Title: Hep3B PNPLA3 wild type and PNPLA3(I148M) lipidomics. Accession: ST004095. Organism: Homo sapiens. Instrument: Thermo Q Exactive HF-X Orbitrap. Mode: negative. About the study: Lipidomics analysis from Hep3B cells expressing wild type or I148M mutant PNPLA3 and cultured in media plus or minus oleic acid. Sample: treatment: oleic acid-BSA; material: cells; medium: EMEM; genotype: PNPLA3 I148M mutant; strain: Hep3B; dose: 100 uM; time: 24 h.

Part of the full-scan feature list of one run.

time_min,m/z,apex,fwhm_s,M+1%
12.92,1027.8657,4.1e6,9,65
12.92,1510.0839,3.3e6,7,88
12.92,1532.0755,3.9e5,5,-
12.94,1560.0976,6.3e5,6,-
12.94,581.5263,5.6e5,21,-
12.95,814.5608,2.3e6,14,51
12.97,1552.1320,1.9e6,9,88
12.97,1095.8523,6.2e5,8,-
12.97,880.5261,3.8e5,9,-
12.98,766.5396,2.5e8,8,48
12.98,1534.0844,5.5e6,5,93
12.98,834.5271,5.2e6,8,49
12.98,1007.8981,1.2e6,7,74
12.98,772.7594,9.6e5,7,-
12.98,760.3937,9.4e5,6,-
12.98,896.4973,8.1e5,9,53
12.98,1556.0776,8.0e5,7,114
12.98,1526.1168,7.6e5,9,102
12.98,773.7754,4.6e5,7,-
12.98,761.3852,4.4e5,7,-
12.98,1576.1335,3.5e5,7,87
12.98,850.5008,3.5e5,7,57
13.00,788.5449,1.7e7,12,45
13.00,596.5259,9.9e5,7,43
13.00,818.5671,9.3e5,6,52
13.00,1561.1035,4.3e5,10,-
13.01,725.6417,8.0e5,19,49
13.01,766.1624,6.2e5,7,48
13.03,801.5646,5.0e5,9,-
13.03,913.5806,4.7e5,4,-
13.03,902.5159,3.8e5,10,-
13.04,584.5254,6.7e5,7,50
13.06,860.5428,4.5e5,8,48
13.10,775.5500,4.0e6,8,50
13.10,856.6064,3.5e6,28,51
13.20,802.5613,6.9e5,34,48
13.22,730.5399,1.5e6,13,41
13.32,889.5818,1.3e6,6,50
13.35,774.5449,3.3e6,7,51
13.35,797.6035,9.4e5,27,-
13.35,814.6017,7.0e5,20,-
13.35,793.6287,7.0e5,21,46
13.36,754.5393,1.1e6,8,44
13.36,789.6132,4.0e5,16,-
13.38,1150.7471,6.9e5,7,63
13.44,780.5556,6.5e5,9,49
13.50,792.5779,1.4e6,9,51
13.50,1124.7311,1.1e6,7,63
13.57,794.5705,2.5e6,11,44
13.59,756.5553,4.0e6,10,46
13.59,792.5567,2.7e6,7,50
13.59,568.5311,3.6e5,6,46
13.60,730.5398,1.1e7,9,46
13.60,798.5272,6.1e5,9,42
13.62,768.5554,2.3e7,8,48
13.62,700.5289,1.6e6,9,46
13.62,836.5424,1.3e6,8,50
13.62,1176.7623,7.8e5,7,75
13.62,762.5659,4.2e5,21,55
13.63,844.6075,2.1e6,20,54
13.65,818.5928,8.4e6,20,49
13.66,882.6233,8.2e5,21,56
13.66,788.5824,5.5e5,20,40
13.66,886.5800,5.0e5,21,47
13.68,726.5450,1.1e6,11,42
13.74,792.5776,5.6e5,13,51
13.77,820.5931,2.1e6,15,47
13.78,750.5448,5.1e6,7,48
13.80,908.6391,4.9e5,21,56
13.83,780.5554,2.7e6,7,47
13.84,1150.7469,7.8e5,7,61
13.86,610.5416,3.2e6,7,41
13.86,678.5292,2.8e6,7,41
13.86,776.5607,4.4e5,10,51
13.92,248.9602,4.9e6,60,5
13.98,226.9781,4.5e5,26,-
14.01,821.5910,4.7e5,7,29
14.03,790.5971,9.8e5,27,49
14.07,794.5712,8.8e6,7,51
14.07,862.5588,5.5e5,7,53
14.10,844.5895,7.4e5,6,58
14.12,768.5556,1.1e7,7,49
14.12,836.5425,7.0e5,7,52
14.13,1397.8518,3.5e5,7,70
14.15,1164.7628,4.2e5,7,73
14.18,704.5449,5.4e5,6,47
14.21,829.6447,2.5e6,12,53
14.21,636.5576,6.9e5,7,45
14.27,803.6290,4.1e6,14,47
14.28,820.5867,3.5e6,8,55
14.31,718.5395,1.4e6,8,42
14.33,806.5921,5.6e6,14,48
14.34,838.5582,2.2e6,8,55
14.36,770.5708,5.0e7,9,47
14.36,926.6103,1.2e6,19,50
14.36,798.6048,5.5e5,47,-
14.36,900.5294,3.7e5,8,58
14.37,858.6231,2.7e7,15,51
14.37,855.6599,5.7e6,14,54
14.40,1516.1313,6.8e5,7,86
14.41,833.6110,1.6e7,27,29
14.41,1558.1785,9.3e5,9,89
14.41,745.6146,6.9e5,6,-
14.41,858.5453,3.9e5,7,59
14.41,738.6730,3.6e5,7,-
14.41,750.5091,3.5e5,7,-
14.43,744.5554,1.2e8,8,47
14.43,812.5426,4.6e6,10,47
14.43,1490.1155,1.6e6,6,94
14.43,1532.1625,9.9e5,9,94
14.43,725.6416,5.8e5,31,54
14.43,880.5306,5.2e5,11,59
14.44,874.5128,7.6e5,9,50
14.44,1512.0977,3.5e5,6,71
14.47,832.6078,3.1e7,27,-
14.47,820.5865,3.1e6,8,50
14.47,1381.8567,1.5e6,7,85
14.47,842.5915,1.3e6,14,53
14.47,782.5713,9.1e5,8,46
14.47,609.5576,8.9e5,19,55
14.52,900.5950,1.5e6,33,-
14.52,1194.7728,1.0e6,7,69
14.56,901.5980,8.7e5,31,28
14.59,677.5452,6.2e5,18,44
14.61,816.5758,4.7e5,13,44
14.65,794.5710,3.5e6,8,54
14.65,829.6446,2.5e6,18,50
14.70,1355.8410,1.2e6,7,82
14.89,1178.7783,8.1e6,7,70
14.89,813.5980,1.6e6,15,49
14.89,1246.7650,9.4e5,7,73
14.89,797.6026,8.8e5,34,-
14.89,793.6292,7.0e5,34,47
14.89,1132.7713,3.6e5,7,79
15.01,843.6601,1.7e6,17,53
15.03,802.5766,8.5e5,8,55
15.12,1152.7626,5.5e6,7,65
15.12,639.5208,1.2e6,5,43
15.12,1220.7492,6.7e5,7,78
15.12,784.5868,4.6e5,11,47
15.14,467.4468,5.8e5,9,31
15.14,453.4314,4.2e5,9,-
15.15,248.9602,1.9e7,11,5
15.15,729.6156,1.4e6,9,52
15.15,293.1759,6.2e5,12,20
15.15,1027.8662,4.6e5,10,66
15.15,495.4784,3.6e5,10,34
15.16,665.5366,7.7e6,5,45
15.16,745.6106,2.5e6,9,51
15.16,384.9353,7.4e5,11,11
15.16,242.9433,7.0e5,14,5
15.16,725.6419,6.7e5,11,45
15.16,481.4626,5.4e5,10,37
15.16,316.9477,5.1e5,7,7
15.16,310.9310,4.9e5,7,-
15.16,378.9184,4.5e5,7,-
15.18,709.5440,7.3e5,6,43
15.18,1286.0734,4.2e5,5,88
15.20,689.5365,5.1e5,5,46
15.24,758.5710,1.1e6,9,49
15.24,796.5866,8.1e5,9,-
15.27,822.6026,1.4e6,7,52
15.27,728.5607,1.0e6,9,43
15.35,817.6455,6.5e5,20,48
15.42,778.5763,2.2e6,7,50
15.42,1178.7782,8.7e5,6,71
15.42,846.6237,3.6e5,30,57
15.44,732.5767,1.5e6,7,49
15.46,664.5891,1.2e6,7,44
15.46,1369.8571,4.1e5,7,80
15.47,746.5924,4.1e5,5,56
15.47,678.6044,3.9e5,6,42
15.52,226.9782,6.8e5,26,-
15.54,706.5608,1.4e6,6,46
15.54,638.5732,1.3e6,6,41
15.61,707.5948,7.3e5,5,43
15.63,680.5758,6.7e5,5,48
15.63,769.6230,3.5e5,8,48
15.64,690.6044,8.9e6,6,48
15.64,758.5920,8.0e6,6,49
15.64,644.5984,4.6e5,5,41
15.66,854.6730,2.9e6,6,55
15.66,922.6607,6.3e5,6,56
15.69,638.5730,9.3e5,6,50
15.69,781.6081,8.8e5,12,54
15.69,707.5636,4.2e5,5,26
15.70,713.6204,1.0e6,12,48
15.71,797.6556,1.5e6,13,44
15.71,987.6332,4.0e5,11,-
15.73,857.6757,4.0e7,13,53
15.73,925.6630,3.1e6,15,55
15.73,793.6293,1.1e6,33,53
15.73,725.6415,8.2e5,20,51
15.73,993.6505,7.7e5,16,61
15.74,813.5979,2.8e6,23,54
15.74,745.6106,1.7e6,32,56
15.74,797.6032,1.3e6,47,-
15.74,1670.3524,3.9e5,10,88
15.79,798.6024,1.3e7,8,47
15.79,772.5865,5.4e6,8,47
